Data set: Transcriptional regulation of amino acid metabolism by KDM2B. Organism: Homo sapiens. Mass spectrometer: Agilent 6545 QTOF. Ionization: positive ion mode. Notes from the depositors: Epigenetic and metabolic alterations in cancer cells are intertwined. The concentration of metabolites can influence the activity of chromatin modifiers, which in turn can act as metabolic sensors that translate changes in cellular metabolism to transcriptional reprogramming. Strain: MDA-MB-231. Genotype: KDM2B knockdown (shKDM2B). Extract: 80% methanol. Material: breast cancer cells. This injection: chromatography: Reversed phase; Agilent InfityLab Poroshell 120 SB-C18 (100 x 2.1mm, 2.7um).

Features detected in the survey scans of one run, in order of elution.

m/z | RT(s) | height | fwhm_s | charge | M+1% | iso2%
311.294 | 1018 | 6.7e5 | 6 | - | - | -
321.239 | 1018 | 6.2e5 | 4 | - | - | -
502.292 | 1018 | 4.9e5 | 4 | 1 | 30 | -
343.283 | 1018 | 1.8e5 | 4 | - | - | -
636.592 | 1019 | 7.7e5 | 6 | 1 | 37 | -
366.321 | 1019 | 4.7e5 | 5 | - | - | -
328.320 | 1019 | 4.6e5 | 6 | - | - | -
458.326 | 1019 | 2.2e5 | 4 | 1 | 30 | -
385.203 | 1019 | 2.0e5 | 6 | - | - | -
281.258 | 1020 | 1.0e6 | 5 | - | - | -
438.266 | 1020 | 5.6e5 | 12 | 1 | 36 | 18
330.299 | 1020 | 2.9e5 | 8 | - | - | -
369.382 | 1021 | 6.4e5 | 13 | - | - | -
544.338 | 1021 | 3.1e5 | 4 | 1 | 28 | -
265.251 | 1021 | 3.0e5 | 14 | - | - | -
586.547 | 1021 | 2.1e5 | 11 | - | - | -
323.255 | 1021 | 2.1e5 | 9 | - | - | -
382.330 | 1021 | 2.0e5 | 3 | - | - | -
253.215 | 1021 | 1.1e6 | 5 | 1 | 18 | -
410.347 | 1021 | 8.0e5 | 4 | - | - | -
425.409 | 1021 | 5.6e5 | 12 | 1 | 32 | -
272.257 | 1021 | 5.0e5 | 5 | - | - | -
293.208 | 1021 | 3.8e5 | 3 | - | - | -
324.252 | 1021 | 3.6e5 | 4 | - | - | -
397.414 | 1021 | 2.3e5 | 12 | - | - | -
174.988 | 1021 | 1.8e5 | 13 | - | - | -
372.240 | 1021 | 1.7e5 | 6 | - | - | -
454.373 | 1023 | 6.7e5 | 5 | 1 | 27 | -
298.273 | 1023 | 4.3e5 | 4 | - | - | -
370.294 | 1023 | 4.1e5 | 7 | - | - | -
402.375 | 1023 | 3.1e5 | 49 | - | - | -
418.316 | 1023 | 1.6e5 | 4 | - | - | -
197.010 | 1023 | 9.7e5 | 205 | - | - | -
116.143 | 1023 | 9.0e5 | 20 | - | - | -
532.439 | 1023 | 3.8e5 | 50 | - | - | -
438.412 | 1023 | 2.2e5 | 26 | - | - | -
398.373 | 1023 | 2.1e5 | 13 | - | - | -
436.260 | 1024 | 1.0e6 | 3 | 1 | 27 | -
700.504 | 1024 | 6.6e5 | 3 | 1 | 48 | -
498.399 | 1024 | 6.3e5 | 4 | 1 | 31 | -
165.988 | 1024 | 5.1e5 | 200 | - | - | -
283.072 | 1024 | 3.5e5 | 4 | - | - | -
114.066 | 1024 | 2.1e5 | 10 | - | - | -
385.152 | 1024 | 1.9e5 | 3 | - | - | -
380.197 | 1025 | 1.2e6 | 4 | - | - | -
177.980 | 1025 | 6.9e5 | 281 | - | - | -
414.320 | 1025 | 3.5e5 | 6 | 1 | 27 | -
422.289 | 1025 | 1.4e6 | 4 | 1 | 26 | -
318.299 | 1025 | 1.3e6 | 18 | 1 | 20 | -
405.262 | 1025 | 5.5e5 | 4 | 1 | 22 | -
542.424 | 1025 | 5.0e5 | 4 | 1 | 31 | -
356.370 | 1025 | 4.8e5 | 15 | - | - | -
368.315 | 1025 | 4.0e5 | 6 | - | - | -
714.535 | 1025 | 2.6e5 | 6 | 1 | 43 | -
127.111 | 1025 | 2.4e5 | 4 | - | - | -
586.452 | 1026 | 8.3e5 | 3 | 1 | 39 | -
407.278 | 1026 | 5.7e5 | 3 | - | - | -
334.294 | 1026 | 3.0e5 | 8 | - | - | -
459.239 | 1026 | 2.6e5 | 6 | - | - | -
301.272 | 1026 | 2.5e5 | 9 | - | - | -
424.305 | 1026 | 2.1e5 | 4 | - | - | -
143.958 | 1026 | 2.0e5 | 364 | - | - | -
381.296 | 1027 | 9.7e5 | 8 | 1 | 26 | -
630.478 | 1027 | 5.9e5 | 4 | 1 | 33 | -
647.644 | 1027 | 5.9e5 | 6 | 1 | 49 | -
404.372 | 1027 | 4.0e5 | 6 | - | - | -
458.347 | 1027 | 4.0e5 | 6 | 1 | 29 | -
327.336 | 1027 | 2.1e5 | 5 | - | - | -
614.483 | 1027 | 8.4e5 | 7 | 1 | 36 | -
674.504 | 1027 | 3.3e5 | 5 | 1 | 38 | -
315.252 | 1027 | 2.7e5 | 7 | - | - | -
83.086 | 1027 | 2.1e5 | 141 | - | - | -
341.303 | 1028 | 1.3e6 | 7 | 1 | 18 | -
267.267 | 1028 | 5.7e5 | 137 | - | - | -
502.372 | 1028 | 4.0e5 | 4 | 1 | 34 | -
173.028 | 1028 | 1.7e5 | 6 | - | - | -
358.331 | 1029 | 2.2e5 | 9 | - | - | -
326.305 | 1030 | 5.3e5 | 8 | - | - | -
130.159 | 1030 | 5.2e5 | 294 | - | - | -
295.274 | 1030 | 5.1e5 | 12 | - | - | -
546.400 | 1030 | 4.4e5 | 6 | - | - | -
386.361 | 1030 | 1.8e5 | 8 | - | - | -
502.316 | 1030 | 4.2e5 | 3 | 1 | 38 | -
157.133 | 1030 | 3.8e5 | 328 | - | - | -
590.425 | 1030 | 3.1e5 | 6 | 1 | 36 | -
634.451 | 1030 | 2.8e5 | 6 | 1 | 42 | -
962.633 | 1030 | 2.3e5 | 10 | 1 | 69 | -
468.458 | 1030 | 1.9e5 | 24 | - | - | -
515.412 | 1030 | 1.7e5 | 30 | - | - | -
303.252 | 1031 | 6.5e5 | 4 | - | - | -
320.279 | 1031 | 6.2e5 | 4 | - | - | -
335.164 | 1031 | 1.7e5 | 11 | - | - | -
250.085 | 1032 | 1.6e6 | 4 | - | - | -
407.267 | 1032 | 9.9e5 | 3 | 1 | 28 | -
362.210 | 1032 | 7.9e5 | 3 | - | - | -
232.075 | 1032 | 2.6e5 | 3 | - | - | -
435.299 | 1032 | 2.4e5 | 3 | - | - | -
678.477 | 1032 | 2.3e5 | 6 | 1 | 42 | -
275.163 | 1032 | 1.7e5 | 20 | - | - | -
281.258 | 1033 | 6.0e5 | 4 | - | - | -
430.406 | 1033 | 2.8e5 | 31 | - | - | -
722.504 | 1033 | 2.0e5 | 6 | 1 | 38 | -
600.412 | 1033 | 1.7e5 | 27 | - | - | -
330.209 | 1034 | 7.6e5 | 13 | - | - | -
416.266 | 1034 | 1.8e5 | 5 | - | - | -
399.357 | 1034 | 6.3e5 | 5 | 1 | 33 | -
172.987 | 1036 | 1.8e5 | 24 | - | - | -
456.331 | 1036 | 1.6e5 | 3 | - | - | -
422.289 | 1037 | 6.6e5 | 4 | 1 | 24 | -
127.111 | 1037 | 3.5e5 | 4 | - | - | -
274.273 | 1037 | 3.3e5 | 140 | - | - | -
367.132 | 1037 | 4.3e5 | 4 | 1 | 23 | -
380.336 | 1037 | 3.1e5 | 7 | - | - | -
336.309 | 1037 | 2.3e5 | 8 | - | - | -
281.247 | 1038 | 7.9e5 | 6 | 1 | 17 | -
436.432 | 1038 | 3.1e5 | 27 | - | - | -
496.339 | 1039 | 4.3e5 | 6 | 1 | 26 | -
114.066 | 1039 | 1.9e5 | 8 | - | - | -
424.362 | 1040 | 4.9e5 | 8 | - | - | -
503.147 | 1040 | 1.6e5 | 6 | - | - | -
381.382 | 1041 | 4.5e5 | 10 | 1 | 30 | -
522.436 | 1041 | 2.3e5 | 27 | - | - | -
360.361 | 1041 | 2.3e5 | 7 | - | - | -
272.257 | 1041 | 5.7e5 | 6 | 1 | 16 | -
688.521 | 1042 | 1.1e6 | 8 | 1 | 37 | 11
468.388 | 1042 | 6.1e5 | 8 | 1 | 26 | -
290.268 | 1042 | 5.5e5 | 4 | - | - | -
440.266 | 1042 | 3.2e5 | 6 | - | - | -
398.362 | 1042 | 2.0e5 | 6 | - | - | -
357.299 | 1042 | 1.6e5 | 7 | - | - | -
512.415 | 1043 | 7.7e5 | 9 | 1 | 35 | -
732.545 | 1043 | 6.3e5 | 8 | 1 | 40 | -
776.573 | 1043 | 2.6e5 | 8 | 1 | 47 | -
389.268 | 1043 | 2.4e5 | 4 | - | - | -
500.336 | 1043 | 1.8e5 | 3 | - | - | -
255.231 | 1044 | 1.2e6 | 5 | 1 | 17 | -
556.442 | 1044 | 1.1e6 | 9 | 1 | 32 | -
181.049 | 1044 | 8.2e5 | 7 | - | - | -
413.265 | 1044 | 2.9e5 | 7 | - | - | -
454.461 | 1044 | 2.0e5 | 6 | - | - | -
292.284 | 1044 | 6.3e5 | 4 | 1 | 15 | -
275.257 | 1044 | 6.2e5 | 4 | 1 | 15 | -
645.496 | 1045 | 6.0e5 | 8 | - | - | -
627.467 | 1045 | 2.2e5 | 8 | 1 | 38 | -
583.440 | 1045 | 1.9e5 | 8 | - | - | -
114.055 | 1046 | 1.7e5 | 6 | - | - | -
295.262 | 1046 | 1.6e5 | 15 | - | - | -
269.246 | 1046 | 7.0e5 | 5 | 1 | 17 | -
263.236 | 1046 | 3.7e5 | 6 | - | - | -
405.262 | 1046 | 2.7e5 | 5 | 1 | 28 | -
321.239 | 1046 | 2.5e5 | 6 | - | - | -
287.257 | 1046 | 2.4e5 | 4 | - | - | -
319.284 | 1046 | 1.9e5 | 3 | - | - | -
314.276 | 1046 | 1.9e5 | 4 | - | - | -
548.450 | 1046 | 1.6e5 | 19 | - | - | -
316.283 | 1047 | 1.5e6 | 5 | 1 | 20 | -
672.524 | 1047 | 9.6e5 | 6 | 1 | 42 | 9
422.289 | 1047 | 5.5e5 | 5 | 1 | 27 | -
344.314 | 1047 | 5.0e5 | 6 | - | - | -
380.336 | 1048 | 4.9e5 | 4 | 1 | 22 | -
417.335 | 1048 | 2.0e5 | 8 | - | - | -
372.346 | 1048 | 1.6e5 | 8 | - | - | -
302.268 | 1048 | 2.4e5 | 5 | - | - | -
424.362 | 1049 | 5.8e5 | 4 | - | - | -
286.273 | 1049 | 3.6e5 | 5 | - | - | -
265.252 | 1049 | 2.9e5 | 6 | - | - | -
348.274 | 1049 | 2.6e5 | 6 | - | - | -
334.294 | 1049 | 2.0e5 | 8 | - | - | -
403.305 | 1049 | 1.6e5 | 3 | - | - | -
468.388 | 1050 | 5.0e5 | 3 | - | - | -
414.299 | 1051 | 8.9e5 | 4 | 1 | 36 | -
389.268 | 1051 | 5.6e5 | 3 | 1 | 28 | -
512.415 | 1051 | 4.3e5 | 4 | 1 | 22 | -
452.336 | 1051 | 1.9e5 | 4 | - | - | -
163.132 | 1051 | 1.9e5 | 79 | - | - | -
386.361 | 1051 | 9.3e5 | 8 | - | - | -
496.339 | 1052 | 1.1e6 | 6 | 1 | 29 | -
534.434 | 1052 | 5.9e5 | 20 | 1 | 42 | 13
387.365 | 1052 | 5.6e5 | 61 | - | - | -
340.320 | 1052 | 5.3e5 | 3 | - | - | -
416.372 | 1052 | 2.9e5 | 10 | - | - | -
554.174 | 1052 | 2.8e5 | 4 | 1 | 56 | 37
414.411 | 1052 | 2.7e5 | 32 | - | - | -
371.315 | 1053 | 8.2e5 | 7 | - | - | -
522.354 | 1053 | 6.6e5 | 5 | 1 | 32 | -
357.310 | 1053 | 2.1e5 | 4 | - | - | -
325.309 | 1053 | 1.6e5 | 26 | - | - | -
343.263 | 1053 | 1.5e6 | 4 | 1 | 26 | -
388.341 | 1053 | 5.4e5 | 8 | - | - | -
280.263 | 1053 | 4.6e5 | 4 | - | - | -
372.319 | 1055 | 1.9e5 | 5 | - | - | -
736.541 | 1055 | 8.0e5 | 24 | - | - | -
472.453 | 1055 | 4.7e5 | 81 | - | - | -
181.038 | 1055 | 4.5e5 | 13 | - | - | -
397.378 | 1055 | 2.0e5 | 6 | - | - | -
458.438 | 1055 | 1.8e5 | 68 | - | - | -
315.252 | 1056 | 3.4e5 | 3 | - | - | -
340.347 | 1056 | 2.9e5 | 6 | - | - | -
764.573 | 1057 | 3.8e5 | 24 | 1 | 54 | -
454.442 | 1057 | 1.7e5 | 46 | - | - | -
368.424 | 1058 | 7.4e5 | 5 | 1 | 27 | -
314.268 | 1058 | 5.5e5 | 4 | - | - | -
737.545 | 1058 | 4.5e5 | 24 | - | - | -
334.295 | 1058 | 3.2e5 | 5 | 1 | 24 | -
317.268 | 1058 | 2.9e5 | 3 | - | - | -
587.308 | 1058 | 1.8e5 | 6 | - | - | -
492.404 | 1058 | 1.1e6 | 47 | - | - | -
750.556 | 1058 | 2.8e5 | 19 | 1 | 52 | -
685.434 | 1058 | 2.0e5 | 15 | 1 | 50 | -
316.283 | 1059 | 1.0e6 | 6 | - | - | -
313.273 | 1059 | 9.4e5 | 5 | - | - | -
441.297 | 1059 | 5.2e5 | 42 | - | - | -
344.314 | 1059 | 3.2e5 | 8 | - | - | -
253.252 | 1059 | 2.1e5 | 7 | - | - | -
269.246 | 1059 | 2.0e5 | 6 | - | - | -
321.239 | 1059 | 1.6e5 | 6 | - | - | -
255.231 | 1060 | 6.8e5 | 5 | - | - | -
272.257 | 1060 | 5.4e5 | 4 | - | - | -
275.163 | 1060 | 2.3e5 | 18 | - | - | -
394.352 | 1061 | 7.3e5 | 11 | 1 | 23 | -
251.046 | 1061 | 6.4e5 | 9 | 1 | 12 | -
327.299 | 1061 | 4.3e5 | 4 | - | - | -
438.377 | 1062 | 1.1e6 | 10 | 1 | 26 | -
392.205 | 1062 | 2.7e5 | 8 | - | - | -
348.274 | 1062 | 2.0e5 | 6 | - | - | -
493.407 | 1062 | 3.7e5 | 43 | - | - | -
384.345 | 1062 | 3.1e5 | 4 | - | - | -
548.451 | 1062 | 2.5e5 | 9 | 1 | 43 | -
450.356 | 1062 | 2.3e5 | 15 | - | - | -
520.435 | 1062 | 2.2e5 | 44 | 1 | 42 | -
360.361 | 1062 | 2.1e5 | 44 | - | - | -
408.228 | 1062 | 1.9e5 | 9 | - | - | -
509.403 | 1063 | 3.6e5 | 5 | - | - | -
587.399 | 1063 | 1.8e5 | 45 | - | - | -
306.299 | 1063 | 1.6e5 | 11 | - | - | -
300.289 | 1064 | 6.8e5 | 5 | 1 | 21 | -
242.211 | 1064 | 5.0e5 | 61 | - | - | -
350.326 | 1064 | 4.4e5 | 11 | - | - | -
730.566 | 1065 | 1.0e6 | 6 | 1 | 45 | -
597.455 | 1065 | 4.9e5 | 10 | 1 | 40 | -
641.483 | 1065 | 3.7e5 | 9 | 1 | 33 | -
586.398 | 1065 | 3.4e5 | 69 | - | - | -
229.198 | 1065 | 2.8e5 | 85 | - | - | -
269.258 | 1065 | 2.7e5 | 3 | - | - | -
685.507 | 1065 | 1.7e5 | 8 | - | - | -
430.387 | 1065 | 1.6e5 | 15 | - | - | -
391.202 | 1066 | 9.9e5 | 8 | - | - | -
702.534 | 1066 | 9.0e5 | 10 | 1 | 42 | -
367.335 | 1066 | 5.7e5 | 6 | - | - | -
746.560 | 1066 | 4.2e5 | 9 | 1 | 42 | -
381.382 | 1066 | 3.0e5 | 6 | - | - | -
293.174 | 1066 | 2.0e5 | 64 | - | - | -
117.102 | 1066 | 1.8e5 | 3 | - | - | -
790.589 | 1067 | 2.3e5 | 8 | - | - | -
377.325 | 1067 | 2.3e5 | 8 | - | - | -
114.066 | 1067 | 2.1e5 | 7 | - | - | -
200.164 | 1068 | 8.3e5 | 5 | 1 | 14 | -
309.289 | 1068 | 6.0e5 | 13 | - | - | -
286.273 | 1068 | 1.9e5 | 6 | - | - | -
390.311 | 1069 | 2.6e5 | 5 | - | - | -
169.085 | 1069 | 2.4e5 | 389 | - | - | -
251.236 | 1069 | 1.6e5 | 5 | - | - | -
358.331 | 1069 | 1.6e5 | 22 | - | - | -
760.583 | 1069 | 7.6e5 | 54 | - | - | -
553.429 | 1069 | 6.2e5 | 9 | 1 | 31 | -
346.294 | 1069 | 3.6e5 | 11 | - | - | -
417.298 | 1069 | 2.0e5 | 24 | - | - | -
473.456 | 1069 | 1.7e5 | 75 | - | - | -
567.497 | 1070 | 6.5e5 | 33 | - | - | -
375.309 | 1070 | 3.6e5 | 4 | - | - | -
297.278 | 1070 | 2.7e5 | 12 | - | - | -
311.294 | 1070 | 1.9e5 | 17 | - | - | -
582.592 | 1071 | 9.5e5 | 22 | 1 | 42 | 9
116.143 | 1071 | 9.4e5 | 64 | - | - | -
477.291 | 1071 | 1.3e6 | 7 | - | - | -
522.349 | 1071 | 1.1e6 | 8 | 1 | 32 | 8
391.282 | 1071 | 5.2e5 | 36 | 1 | 30 | 15
550.379 | 1071 | 5.1e5 | 7 | 1 | 40 | -
468.458 | 1071 | 4.5e5 | 32 | - | - | -
578.412 | 1071 | 1.6e5 | 8 | - | - | -
103.131 | 1072 | 1.4e6 | 219 | - | - | -
301.320 | 1072 | 4.3e5 | 3 | - | - | -
509.318 | 1072 | 3.3e5 | 5 | 1 | 36 | -
269.247 | 1072 | 2.8e5 | 10 | - | - | -
284.266 | 1072 | 1.7e5 | 8 | - | - | -
278.245 | 1072 | 1.7e5 | 3 | - | - | -
328.283 | 1072 | 1.6e5 | 17 | - | - | -
353.266 | 1073 | 1.6e5 | 6 | - | - | -
442.442 | 1074 | 1.2e6 | 54 | - | - | -
492.323 | 1074 | 9.6e5 | 9 | - | - | -
520.353 | 1074 | 4.3e5 | 12 | 1 | 33 | -
330.299 | 1074 | 3.0e5 | 12 | - | - | -
323.305 | 1074 | 1.7e5 | 26 | - | - | -
469.462 | 1074 | 1.7e5 | 34 | - | - | -
316.283 | 1074 | 1.2e6 | 5 | 1 | 20 | -
281.247 | 1074 | 7.2e5 | 6 | - | - | -
548.386 | 1074 | 3.0e5 | 12 | - | - | -
321.239 | 1074 | 2.5e5 | 6 | - | - | -
354.335 | 1075 | 6.1e5 | 6 | 1 | 36 | -
127.072 | 1075 | 1.9e5 | 72 | - | - | -
476.299 | 1076 | 6.4e5 | 13 | - | - | -
300.289 | 1076 | 5.0e5 | 6 | - | - | -
367.335 | 1076 | 4.8e5 | 6 | 1 | 30 | -
443.446 | 1076 | 4.0e5 | 52 | - | - | -
258.278 | 1076 | 3.5e5 | 110 | - | - | -
493.325 | 1076 | 3.3e5 | 10 | - | - | -
399.346 | 1076 | 1.7e5 | 43 | - | - | -
611.626 | 1076 | 2.9e5 | 37 | - | - | -
671.564 | 1077 | 1.6e6 | 49 | 1 | 54 | 20
527.467 | 1077 | 1.3e6 | 50 | 1 | 38 | -
509.504 | 1077 | 8.5e5 | 15 | 1 | 37 | -
371.369 | 1077 | 5.8e5 | 46 | 1 | 24 | -
445.425 | 1077 | 4.7e5 | 81 | - | - | -
810.790 | 1077 | 4.5e5 | 41 | - | - | -
332.250 | 1077 | 4.5e5 | 6 | - | - | -
508.420 | 1077 | 3.4e5 | 82 | - | - | -
705.585 | 1077 | 2.3e5 | 41 | - | - | -
599.524 | 1077 | 2.3e5 | 40 | - | - | -
980.796 | 1077 | 2.2e5 | 43 | - | - | -
571.529 | 1078 | 1.2e6 | 32 | - | - | -
588.556 | 1078 | 1.0e6 | 71 | - | - | -
706.601 | 1078 | 7.4e5 | 50 | - | - | -
405.299 | 1078 | 5.6e5 | 29 | 1 | 27 | -
353.340 | 1078 | 4.7e5 | 4 | - | - | -
370.367 | 1078 | 4.6e5 | 3 | - | - | -
761.588 | 1078 | 3.7e5 | 46 | 1 | 38 | -
709.598 | 1078 | 3.5e5 | 34 | 1 | 53 | -
546.478 | 1078 | 3.1e5 | 48 | - | - | -
600.412 | 1078 | 2.9e5 | 59 | - | - | -
205.161 | 1078 | 2.9e5 | 56 | - | - | -
929.838 | 1078 | 2.7e5 | 40 | - | - | -
914.819 | 1078 | 2.3e5 | 34 | - | - | -
904.821 | 1078 | 1.9e5 | 44 | - | - | -
579.581 | 1078 | 1.6e5 | 34 | - | - | -
216.159 | 1078 | 7.3e5 | 5 | - | - | -
409.384 | 1078 | 6.5e5 | 74 | - | - | -
344.225 | 1078 | 6.2e5 | 15 | 1 | 25 | -
403.351 | 1078 | 4.0e5 | 5 | 1 | 37 | -
471.478 | 1078 | 2.4e5 | 29 | - | - | -
227.211 | 1078 | 1.8e5 | 101 | - | - | -
269.258 | 1078 | 1.7e5 | 7 | - | - | -
215.163 | 1079 | 3.0e5 | 4 | - | - | -
201.006 | 1080 | 2.6e5 | 188 | - | - | -
788.610 | 1081 | 8.0e5 | 7 | - | - | -
730.451 | 1081 | 4.1e5 | 4 | 1 | 50 | -
493.407 | 1081 | 2.6e5 | 10 | - | - | -
863.752 | 1081 | 2.3e5 | 50 | 1 | 45 | -
687.558 | 1081 | 1.6e5 | 52 | - | - | -
397.367 | 1081 | 1.6e5 | 10 | - | - | -
333.243 | 1081 | 1.6e5 | 15 | - | - | -
386.304 | 1081 | 6.8e5 | 4 | - | - | -
271.226 | 1081 | 2.0e5 | 22 | - | - | -
351.288 | 1082 | 1.9e5 | 3 | - | - | -
478.389 | 1083 | 1.2e6 | 41 | - | - | -
903.821 | 1083 | 4.4e5 | 50 | - | - | -
385.348 | 1083 | 3.6e5 | 70 | - | - | -
789.613 | 1083 | 3.5e5 | 8 | 1 | 22 | -
400.378 | 1083 | 2.9e5 | 8 | - | - | -
467.463 | 1083 | 2.2e5 | 52 | - | - | -
915.820 | 1083 | 1.6e5 | 40 | 1 | 60 | -
601.414 | 1083 | 1.6e5 | 58 | - | - | -
492.404 | 1083 | 7.4e5 | 13 | - | - | -
470.475 | 1083 | 6.9e5 | 40 | - | - | -
587.548 | 1083 | 6.0e5 | 41 | - | - | -
376.342 | 1083 | 5.8e5 | 5 | 1 | 25 | -
239.236 | 1083 | 5.5e5 | 5 | 1 | 15 | -
324.325 | 1083 | 4.6e5 | 6 | - | - | -
374.306 | 1083 | 4.5e5 | 4 | - | - | -
477.415 | 1083 | 4.2e5 | 52 | - | - | -
638.535 | 1083 | 4.0e5 | 55 | - | - | -
928.834 | 1083 | 3.6e5 | 34 | - | - | -
561.495 | 1083 | 3.2e5 | 48 | - | - | -
431.208 | 1083 | 3.2e5 | 4 | - | - | -
361.312 | 1083 | 3.1e5 | 79 | - | - | -
536.164 | 1083 | 2.9e5 | 8 | 1 | 42 | 31
414.429 | 1083 | 2.6e5 | 3 | - | - | -
287.236 | 1083 | 2.0e5 | 15 | - | - | -
455.312 | 1083 | 1.6e5 | 38 | - | - | -
135.080 | 1084 | 3.7e5 | 224 | - | - | -
173.028 | 1084 | 1.7e5 | 22 | - | - | -
83.086 | 1084 | 1.7e5 | 6 | - | - | -
425.380 | 1085 | 3.3e5 | 64 | 1 | 26 | -
315.307 | 1085 | 3.2e5 | 42 | - | - | -
811.793 | 1085 | 2.9e5 | 40 | - | - | -
270.278 | 1085 | 2.7e5 | 5 | - | - | -
639.538 | 1085 | 2.0e5 | 49 | - | - | -
556.529 | 1085 | 1.9e5 | 8 | - | - | -
981.798 | 1085 | 1.8e5 | 41 | - | - | -
689.573 | 1085 | 1.6e5 | 36 | - | - | -
560.495 | 1086 | 1.4e6 | 50 | - | - | -
444.421 | 1086 | 1.3e6 | 84 | - | - | -
364.276 | 1086 | 1.0e6 | 51 | - | - | -
441.411 | 1086 | 9.7e5 | 60 | - | - | -
545.477 | 1086 | 7.1e5 | 52 | - | - | -
436.432 | 1086 | 6.7e5 | 56 | - | - | -
610.622 | 1086 | 6.2e5 | 39 | - | - | -
509.373 | 1086 | 5.2e5 | 5 | 1 | 40 | -
572.531 | 1086 | 5.1e5 | 55 | - | - | -
401.381 | 1086 | 4.7e5 | 40 | - | - | -
256.226 | 1086 | 4.2e5 | 3 | - | - | -
